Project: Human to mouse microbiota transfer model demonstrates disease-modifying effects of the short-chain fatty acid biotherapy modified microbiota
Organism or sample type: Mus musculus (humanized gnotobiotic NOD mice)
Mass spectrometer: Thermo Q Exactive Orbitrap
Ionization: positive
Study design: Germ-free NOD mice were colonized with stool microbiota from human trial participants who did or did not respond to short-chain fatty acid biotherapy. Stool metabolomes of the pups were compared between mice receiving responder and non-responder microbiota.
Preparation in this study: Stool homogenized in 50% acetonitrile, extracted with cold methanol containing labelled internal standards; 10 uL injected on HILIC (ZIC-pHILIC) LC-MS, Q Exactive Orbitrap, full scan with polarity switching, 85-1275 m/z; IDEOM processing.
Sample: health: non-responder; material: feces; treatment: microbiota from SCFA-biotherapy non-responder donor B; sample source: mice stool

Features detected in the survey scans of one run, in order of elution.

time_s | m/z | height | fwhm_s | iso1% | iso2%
369 | 184.097 | 1.6e6 | 25 | - | -
369 | 285.097 | 1.2e6 | 13 | - | -
369 | 324.108 | 1.2e6 | 25 | - | -
369 | 206.082 | 1.1e6 | 74 | - | -
370 | 233.150 | 5.2e6 | 81 | - | -
370 | 324.142 | 3.7e6 | 33 | - | -
370 | 225.076 | 3.1e6 | 42 | - | -
370 | 254.150 | 2.5e6 | 25 | - | -
370 | 314.123 | 2.0e6 | 42 | - | -
370 | 312.144 | 1.9e6 | 40 | - | -
370 | 327.107 | 1.5e6 | 26 | - | -
370 | 251.103 | 1.3e6 | 21 | - | -
370 | 254.139 | 1.2e6 | 23 | - | -
370 | 262.129 | 1.1e6 | 43 | - | -
370 | 306.097 | 1.1e6 | 32 | - | -
370 | 281.092 | 3.5e6 | 30 | - | -
370 | 230.103 | 3.2e6 | 122 | - | -
370 | 473.214 | 2.1e6 | 37 | - | -
370 | 186.077 | 2.0e6 | 80 | - | -
370 | 165.055 | 1.7e6 | 25 | - | -
370 | 228.123 | 1.7e6 | 94 | - | -
370 | 188.092 | 1.7e6 | 71 | - | -
370 | 192.069 | 1.6e6 | 53 | - | -
371 | 225.123 | 3.0e6 | 91 | - | -
371 | 276.108 | 2.2e6 | 46 | - | -
371 | 381.138 | 1.6e6 | 23 | - | -
371 | 168.123 | 1.5e6 | 25 | - | -
371 | 343.158 | 1.4e6 | 45 | - | -
371 | 234.077 | 1.3e6 | 80 | - | -
371 | 207.066 | 1.3e6 | 50 | - | -
371 | 356.134 | 1.1e6 | 25 | - | -
372 | 273.085 | 4.3e6 | 34 | 18 | -
372 | 397.113 | 3.3e6 | 33 | - | -
372 | 214.108 | 2.4e6 | 97 | - | -
372 | 326.158 | 2.4e6 | 38 | - | -
372 | 286.142 | 2.2e6 | 55 | - | -
372 | 304.139 | 1.8e6 | 31 | - | -
372 | 216.087 | 1.3e6 | 49 | - | -
372 | 254.075 | 1.2e6 | 90 | - | -
372 | 276.087 | 1.2e6 | 51 | - | -
373 | 243.087 | 5.8e6 | 43 | - | -
373 | 158.082 | 2.5e6 | 63 | - | -
373 | 236.092 | 2.3e6 | 85 | - | -
373 | 218.103 | 2.2e6 | 67 | - | -
373 | 308.112 | 2.0e6 | 57 | - | -
373 | 168.114 | 1.9e6 | 39 | - | -
373 | 224.092 | 1.8e6 | 53 | - | -
373 | 368.134 | 1.3e6 | 37 | - | -
373 | 231.087 | 1.1e6 | 87 | - | -
374 | 227.103 | 4.6e6 | 49 | - | -
374 | 260.161 | 2.0e6 | 34 | - | -
374 | 300.144 | 1.5e6 | 59 | - | -
374 | 255.038 | 1.4e6 | 4 | - | -
374 | 322.144 | 1.1e6 | 41 | - | -
375 | 294.097 | 3.5e6 | 95 | - | -
375 | 370.150 | 2.8e6 | 42 | - | -
375 | 252.087 | 2.1e6 | 31 | - | -
375 | 285.076 | 1.8e6 | 33 | - | -
375 | 224.103 | 1.8e6 | 79 | - | -
375 | 100.068 | 1.5e6 | 15 | - | -
377 | 408.165 | 2.4e6 | 83 | - | -
377 | 176.092 | 1.1e6 | 32 | - | -
378 | 235.061 | 2.7e6 | 40 | - | -
378 | 242.103 | 2.1e6 | 41 | - | -
378 | 100.082 | 1.7e6 | 25 | - | -
378 | 202.108 | 1.5e6 | 52 | - | -
379 | 151.097 | 3.6e6 | 34 | - | -
379 | 271.112 | 2.3e6 | 28 | - | -
379 | 100.083 | 2.0e6 | 7 | - | -
379 | 326.123 | 1.9e6 | 60 | - | -
379 | 226.119 | 1.7e6 | 77 | - | -
379 | 183.066 | 1.6e6 | 35 | - | -
379 | 141.114 | 1.4e6 | 126 | - | -
379 | 189.070 | 1.2e6 | 46 | - | -
380 | 156.066 | 1.6e6 | 78 | - | -
381 | 174.077 | 3.0e6 | 58 | - | -
381 | 170.082 | 1.9e6 | 57 | - | -
381 | 285.157 | 1.5e6 | 49 | - | -
381 | 140.071 | 1.4e6 | 42 | - | -
382 | 309.038 | 3.8e6 | 56 | - | -
382 | 271.106 | 1.7e6 | 13 | - | -
382 | 169.098 | 1.4e6 | 61 | - | -
383 | 255.038 | 1.3e6 | 16 | - | -
383 | 214.119 | 1.2e6 | 87 | - | -
384 | 199.108 | 1.4e6 | 110 | - | -
387 | 271.130 | 2.1e6 | 35 | - | -
389 | 134.081 | 2.2e6 | 78 | - | -
394 | 199.145 | 5.5e6 | 65 | - | -
395 | 130.159 | 1.4e6 | 85 | - | -
398 | 334.090 | 1.8e6 | 56 | - | -
399 | 192.139 | 1.1e6 | 118 | - | -
400 | 100.083 | 1.4e6 | 18 | - | -
409 | 155.082 | 1.6e6 | 78 | - | -
412 | 410.327 | 1.8e6 | 34 | - | -
413 | 100.086 | 1.1e6 | 6 | - | -
415 | 274.101 | 1.1e6 | 66 | - | -
416 | 295.080 | 1.3e6 | 61 | - | -
416 | 100.087 | 1.1e6 | 9 | - | -
422 | 100.069 | 1.1e6 | 12 | - | -
426 | 124.040 | 1.5e6 | 50 | - | -
427 | 124.059 | 2.5e6 | 80 | - | -
435 | 276.196 | 2.1e6 | 63 | - | -
447 | 146.981 | 1.6e6 | 17 | - | -
448 | 144.983 | 3.4e6 | 16 | - | -
448 | 195.123 | 1.1e6 | 15 | - | -
449 | 391.285 | 1.2e6 | 12 | - | -
449 | 623.282 | 1.2e6 | 11 | - | -
450 | 240.070 | 1.1e6 | 5 | - | -
451 | 405.217 | 2.2e6 | 6 | - | -
451 | 338.173 | 1.1e6 | 5 | - | -
452 | 630.298 | 3.3e6 | 7 | - | -
452 | 362.254 | 2.3e6 | 9 | - | -
452 | 325.092 | 1.9e6 | 6 | - | -
452 | 249.127 | 1.3e6 | 5 | - | -
452 | 293.212 | 1.1e6 | 5 | - | -
452 | 298.147 | 1.1e6 | 6 | - | -
452 | 510.328 | 1.1e6 | 5 | - | -
453 | 217.155 | 3.9e6 | 12 | - | -
453 | 355.187 | 2.4e6 | 13 | - | -
453 | 568.340 | 2.3e6 | 8 | - | -
453 | 426.198 | 2.0e6 | 11 | - | -
454 | 524.372 | 4.3e6 | 8 | 29 | -
454 | 245.186 | 3.1e6 | 7 | - | -
454 | 453.846 | 2.3e6 | 6 | - | -
455 | 281.092 | 4.3e6 | 6 | - | -
455 | 239.140 | 3.9e6 | 12 | - | -
455 | 520.340 | 3.5e6 | 5 | 29 | -
455 | 522.356 | 2.9e6 | 6 | 29 | -
455 | 701.495 | 2.6e6 | 8 | 46 | -
455 | 257.071 | 2.5e6 | 5 | - | -
455 | 410.327 | 2.4e6 | 9 | - | -
455 | 480.346 | 2.4e6 | 6 | - | -
455 | 438.299 | 2.3e6 | 5 | - | -
455 | 464.314 | 2.1e6 | 6 | - | -
455 | 364.140 | 2.6e6 | 18 | - | -
455 | 366.155 | 2.1e6 | 8 | - | -
455 | 316.321 | 1.5e6 | 14 | - | -
455 | 482.325 | 1.3e6 | 6 | - | -
456 | 243.087 | 3.4e6 | 22 | - | -
456 | 350.154 | 3.4e6 | 7 | - | -
456 | 308.112 | 2.7e6 | 28 | - | -
456 | 322.128 | 2.5e6 | 27 | - | -
456 | 361.140 | 2.4e6 | 9 | - | -
456 | 482.361 | 2.4e6 | 5 | - | -
456 | 395.098 | 2.1e6 | 9 | - | -
456 | 250.192 | 1.8e6 | 5 | - | -
456 | 278.103 | 1.8e6 | 48 | - | -
456 | 277.119 | 1.8e6 | 8 | - | -
456 | 393.168 | 1.7e6 | 8 | - | -
456 | 338.160 | 1.6e6 | 4 | - | -
456 | 447.178 | 1.3e6 | 4 | - | -
456 | 378.155 | 1.3e6 | 5 | - | -
456 | 165.055 | 1.3e6 | 14 | - | -
456 | 422.146 | 1.3e6 | 7 | - | -
457 | 253.071 | 5.8e6 | 10 | - | -
457 | 340.139 | 5.0e6 | 7 | - | -
457 | 450.177 | 4.1e6 | 6 | - | -
457 | 370.149 | 3.6e6 | 61 | - | -
457 | 362.124 | 3.4e6 | 34 | - | -
457 | 279.135 | 2.9e6 | 34 | - | -
457 | 219.087 | 2.7e6 | 7 | - | -
457 | 296.149 | 2.7e6 | 7 | - | -
457 | 408.166 | 2.7e6 | 6 | - | -
457 | 468.188 | 2.3e6 | 8 | - | -
457 | 262.108 | 2.2e6 | 10 | - | -
457 | 372.165 | 2.2e6 | 10 | - | -
457 | 405.166 | 2.0e6 | 5 | - | -
457 | 337.140 | 1.9e6 | 24 | - | -
457 | 512.205 | 1.8e6 | 8 | - | -
457 | 266.139 | 1.8e6 | 9 | - | -
457 | 395.145 | 1.7e6 | 10 | - | -
457 | 332.219 | 1.6e6 | 12 | - | -
457 | 198.113 | 1.6e6 | 17 | - | -
457 | 356.170 | 1.6e6 | 7 | - | -
457 | 466.172 | 1.6e6 | 6 | - | -
457 | 411.297 | 1.4e6 | 5 | - | -
457 | 375.191 | 1.3e6 | 11 | - | -
457 | 436.161 | 1.3e6 | 10 | - | -
457 | 264.087 | 1.3e6 | 8 | - | -
457 | 433.198 | 1.2e6 | 8 | - | -
457 | 254.151 | 1.2e6 | 5 | - | -
457 | 299.160 | 1.1e6 | 7 | - | -
458 | 456.333 | 5.8e6 | 5 | - | -
458 | 374.245 | 5.7e6 | 4 | - | -
458 | 260.129 | 4.7e6 | 5 | - | -
458 | 430.317 | 4.6e6 | 5 | 32 | -
458 | 266.125 | 4.5e6 | 6 | - | -
458 | 452.314 | 4.5e6 | 5 | - | -
458 | 337.176 | 4.4e6 | 7 | - | -
458 | 336.253 | 4.4e6 | 5 | - | -
458 | 359.229 | 4.2e6 | 6 | - | -
458 | 326.270 | 4.0e6 | 6 | - | -
458 | 428.302 | 3.8e6 | 5 | 24 | -
458 | 282.133 | 3.6e6 | 35 | - | -
458 | 263.140 | 3.5e6 | 11 | - | -
458 | 341.171 | 3.5e6 | 18 | - | -
458 | 287.139 | 3.5e6 | 5 | - | -
458 | 330.264 | 3.3e6 | 5 | - | -
458 | 206.118 | 3.3e6 | 5 | - | -
458 | 323.160 | 3.2e6 | 11 | - | -
458 | 542.272 | 3.2e6 | 11 | 56 | -
458 | 280.118 | 3.1e6 | 13 | - | -
458 | 414.322 | 3.1e6 | 4 | - | -
458 | 351.155 | 3.1e6 | 14 | - | -
458 | 309.144 | 3.0e6 | 7 | - | -
458 | 354.155 | 3.0e6 | 8 | - | -
458 | 593.331 | 3.0e6 | 6 | - | -
458 | 322.143 | 2.9e6 | 5 | - | -
458 | 318.301 | 2.8e6 | 14 | - | -
458 | 323.124 | 2.7e6 | 7 | - | -
458 | 298.097 | 2.7e6 | 6 | - | -
458 | 307.151 | 2.5e6 | 8 | - | -
458 | 237.087 | 2.5e6 | 9 | - | -
458 | 330.154 | 2.5e6 | 23 | - | -
458 | 368.170 | 2.5e6 | 7 | - | -
458 | 320.113 | 2.4e6 | 7 | - | -
458 | 127.051 | 2.4e6 | 10 | - | -
458 | 220.098 | 2.3e6 | 12 | - | -
458 | 363.156 | 2.3e6 | 14 | - | -
458 | 264.123 | 2.2e6 | 10 | - | -
458 | 345.214 | 2.2e6 | 10 | - | -
458 | 316.285 | 2.2e6 | 9 | - | -
458 | 304.119 | 2.0e6 | 10 | - | -
458 | 318.204 | 2.0e6 | 10 | - | -
458 | 350.208 | 2.0e6 | 6 | - | -
458 | 388.160 | 1.9e6 | 28 | - | -
458 | 308.149 | 1.9e6 | 10 | - | -
458 | 301.119 | 1.9e6 | 12 | - | -
458 | 336.145 | 1.9e6 | 11 | - | -
458 | 396.130 | 1.9e6 | 14 | - | -
458 | 273.123 | 1.9e6 | 10 | - | -
458 | 292.140 | 1.9e6 | 13 | - | -
458 | 396.166 | 1.8e6 | 14 | - | -
458 | 326.209 | 1.8e6 | 7 | - | -
458 | 265.155 | 1.7e6 | 6 | - | -
458 | 378.118 | 1.6e6 | 13 | - | -
458 | 402.286 | 1.6e6 | 4 | - | -
458 | 290.139 | 1.6e6 | 6 | - | -
458 | 348.145 | 1.6e6 | 9 | - | -
458 | 327.105 | 1.5e6 | 35 | - | -
458 | 278.139 | 1.5e6 | 9 | - | -
458 | 334.129 | 1.5e6 | 11 | - | -
458 | 346.215 | 1.5e6 | 5 | - | -
458 | 285.125 | 1.4e6 | 5 | - | -
458 | 268.130 | 1.4e6 | 14 | - | -
458 | 317.151 | 1.4e6 | 8 | - | -
458 | 228.134 | 1.4e6 | 13 | - | -
458 | 375.156 | 1.4e6 | 12 | - | -
458 | 379.102 | 1.4e6 | 10 | - | -
458 | 309.180 | 1.4e6 | 17 | - | -
458 | 275.161 | 1.3e6 | 9 | - | -
458 | 430.268 | 1.3e6 | 5 | - | -
458 | 280.155 | 1.3e6 | 19 | - | -
458 | 251.139 | 1.2e6 | 6 | - | -
458 | 212.129 | 1.2e6 | 11 | - | -
458 | 423.225 | 1.2e6 | 5 | - | -
458 | 300.291 | 1.2e6 | 13 | - | -
458 | 302.104 | 1.2e6 | 14 | - | -
458 | 279.171 | 1.2e6 | 13 | - | -
458 | 243.098 | 1.1e6 | 19 | - | -
459 | 184.109 | 5.3e6 | 6 | - | -
459 | 295.166 | 5.2e6 | 12 | - | -
459 | 310.129 | 5.2e6 | 23 | - | -
459 | 302.209 | 4.3e6 | 5 | - | -
459 | 325.138 | 4.1e6 | 35 | - | -
459 | 317.113 | 3.6e6 | 16 | 34 | -
459 | 255.134 | 3.5e6 | 27 | - | -
459 | 210.113 | 3.4e6 | 10 | - | -
459 | 310.091 | 3.4e6 | 10 | - | -
459 | 254.139 | 3.3e6 | 13 | - | -
459 | 541.268 | 3.2e6 | 6 | - | -
459 | 224.129 | 3.0e6 | 7 | - | -
459 | 288.193 | 2.9e6 | 6 | - | -
459 | 640.327 | 2.9e6 | 10 | - | -
459 | 444.214 | 2.9e6 | 5 | - | -
459 | 292.118 | 2.9e6 | 11 | - | -
459 | 321.218 | 2.8e6 | 10 | - | -
459 | 287.197 | 2.6e6 | 5 | - | -
459 | 334.238 | 2.6e6 | 6 | - | -
459 | 300.193 | 2.5e6 | 6 | - | -
459 | 443.161 | 2.5e6 | 8 | - | -
459 | 208.098 | 2.4e6 | 12 | - | -
459 | 466.292 | 2.4e6 | 5 | - | -
459 | 350.124 | 2.4e6 | 24 | - | -
459 | 353.170 | 2.4e6 | 10 | - | -
459 | 437.251 | 2.4e6 | 7 | - | -
459 | 296.134 | 2.3e6 | 7 | - | -
459 | 460.291 | 2.3e6 | 10 | - | -
459 | 384.164 | 2.3e6 | 14 | - | -
459 | 320.162 | 2.2e6 | 5 | - | -
459 | 200.140 | 2.1e6 | 7 | - | -
459 | 209.093 | 2.1e6 | 8 | - | -
459 | 325.177 | 2.1e6 | 10 | - | -
459 | 269.150 | 2.0e6 | 11 | - | -
459 | 369.166 | 2.0e6 | 9 | - | -
459 | 416.337 | 2.0e6 | 5 | - | -
459 | 352.189 | 2.0e6 | 8 | - | -
459 | 496.304 | 1.9e6 | 4 | - | -
459 | 434.257 | 1.9e6 | 8 | - | -
459 | 381.167 | 1.8e6 | 25 | - | -
459 | 336.193 | 1.8e6 | 10 | - | -
459 | 250.144 | 1.8e6 | 7 | - | -
459 | 293.150 | 1.7e6 | 14 | - | -
459 | 423.178 | 1.7e6 | 24 | - | -
459 | 450.296 | 1.7e6 | 7 | - | -
459 | 274.176 | 1.7e6 | 9 | - | -
459 | 389.170 | 1.6e6 | 6 | - | -
459 | 365.171 | 1.6e6 | 13 | - | -
459 | 276.123 | 1.6e6 | 24 | - | -
459 | 424.161 | 1.6e6 | 11 | - | -
459 | 276.089 | 1.6e6 | 17 | - | -
459 | 242.139 | 1.6e6 | 7 | - | -
459 | 257.150 | 1.5e6 | 58 | - | -
459 | 360.275 | 1.5e6 | 8 | - | -
459 | 140.071 | 1.5e6 | 41 | - | -
459 | 398.233 | 1.4e6 | 9 | - | -
459 | 319.203 | 1.3e6 | 14 | - | -
459 | 432.243 | 1.3e6 | 12 | - | -
459 | 178.087 | 1.3e6 | 20 | - | -
459 | 309.207 | 1.2e6 | 13 | - | -
459 | 332.199 | 1.2e6 | 5 | - | -
459 | 307.166 | 1.2e6 | 12 | - | -
459 | 282.146 | 1.2e6 | 24 | - | -
459 | 367.186 | 1.1e6 | 9 | - | -
460 | 281.150 | 4.7e6 | 20 | - | -
460 | 252.124 | 3.9e6 | 13 | - | -
460 | 300.143 | 3.1e6 | 53 | - | -
460 | 335.161 | 2.7e6 | 32 | - | -
460 | 366.131 | 2.5e6 | 6 | - | -
460 | 484.303 | 2.4e6 | 5 | - | -
460 | 329.114 | 2.3e6 | 9 | - | -
460 | 549.294 | 2.3e6 | 6 | 53 | -
460 | 409.165 | 2.2e6 | 11 | - | -
460 | 343.130 | 2.1e6 | 11 | - | -
460 | 395.182 | 2.1e6 | 12 | - | -
460 | 350.173 | 2.0e6 | 11 | - | -
460 | 227.151 | 1.8e6 | 9 | - | -
460 | 394.150 | 1.7e6 | 10 | - | -
460 | 464.204 | 1.6e6 | 8 | - | -
460 | 218.139 | 1.6e6 | 7 | - | -
460 | 479.212 | 1.4e6 | 9 | - | -
460 | 232.155 | 1.3e6 | 15 | - | -
460 | 345.145 | 1.3e6 | 11 | - | -
460 | 336.230 | 1.2e6 | 6 | - | -
460 | 234.113 | 1.2e6 | 7 | - | -
461 | 248.093 | 5.4e6 | 9 | - | -
461 | 258.135 | 4.8e6 | 12 | - | -
461 | 327.154 | 4.2e6 | 10 | - | -
461 | 304.188 | 2.7e6 | 10 | - | -
461 | 283.129 | 2.3e6 | 14 | - | -
461 | 333.144 | 1.9e6 | 7 | - | -
461 | 174.113 | 1.8e6 | 8 | - | -
461 | 281.115 | 1.6e6 | 15 | - | -
461 | 330.204 | 1.5e6 | 8 | - | -
461 | 258.124 | 1.4e6 | 7 | - | -
461 | 385.162 | 1.3e6 | 16 | - | -
462 | 269.066 | 5.5e6 | 7 | - | -
462 | 193.123 | 4.5e6 | 6 | - | -
462 | 367.150 | 4.5e6 | 14 | - | -
462 | 253.180 | 3.4e6 | 8 | - | -
462 | 265.119 | 2.9e6 | 73 | - | -
462 | 263.103 | 2.7e6 | 11 | - | -
462 | 379.150 | 2.4e6 | 12 | - | -
462 | 235.170 | 2.3e6 | 9 | - | -
462 | 504.264 | 1.8e6 | 8 | - | -
462 | 132.102 | 1.7e6 | 10 | - | -
462 | 366.177 | 1.5e6 | 15 | - | -
462 | 153.066 | 1.5e6 | 9 | - | -
462 | 248.103 | 1.3e6 | 19 | - | -
462 | 247.129 | 1.1e6 | 8 | - | -
463 | 658.199 | 5.9e6 | 15 | 26 | -
463 | 283.108 | 3.8e6 | 9 | - | -
463 | 284.127 | 3.2e6 | 15 | - | -
463 | 230.139 | 2.9e6 | 19 | - | -
463 | 197.093 | 2.8e6 | 13 | - | -
463 | 415.129 | 2.8e6 | 9 | - | -
463 | 156.066 | 2.7e6 | 7 | - | -
463 | 295.079 | 2.6e6 | 10 | - | -
463 | 118.087 | 2.4e6 | 10 | - | -
463 | 260.259 | 2.0e6 | 12 | - | -
463 | 195.066 | 1.5e6 | 12 | - | -
463 | 297.158 | 1.4e6 | 7 | - | -
463 | 223.170 | 1.4e6 | 5 | - | -
463 | 332.280 | 1.3e6 | 15 | - | -
463 | 301.140 | 1.2e6 | 9 | - | -
464 | 308.173 | 5.9e6 | 10 | - | -
464 | 216.124 | 2.9e6 | 20 | - | -
464 | 240.099 | 2.2e6 | 12 | - | -
464 | 345.112 | 1.9e6 | 19 | - | -
464 | 355.263 | 1.7e6 | 9 | - | -
465 | 142.098 | 3.5e6 | 9 | - | -
465 | 162.077 | 2.3e6 | 14 | - | -
465 | 186.113 | 2.2e6 | 30 | - | -
465 | 339.107 | 2.2e6 | 12 | - | -
465 | 278.113 | 2.1e6 | 8 | - | -
465 | 264.109 | 2.0e6 | 12 | - | -
465 | 219.098 | 1.5e6 | 8 | - | -
465 | 152.071 | 4.3e6 | 12 | - | -
465 | 373.274 | 3.6e6 | 9 | 28 | -
465 | 234.153 | 2.0e6 | 15 | - | -
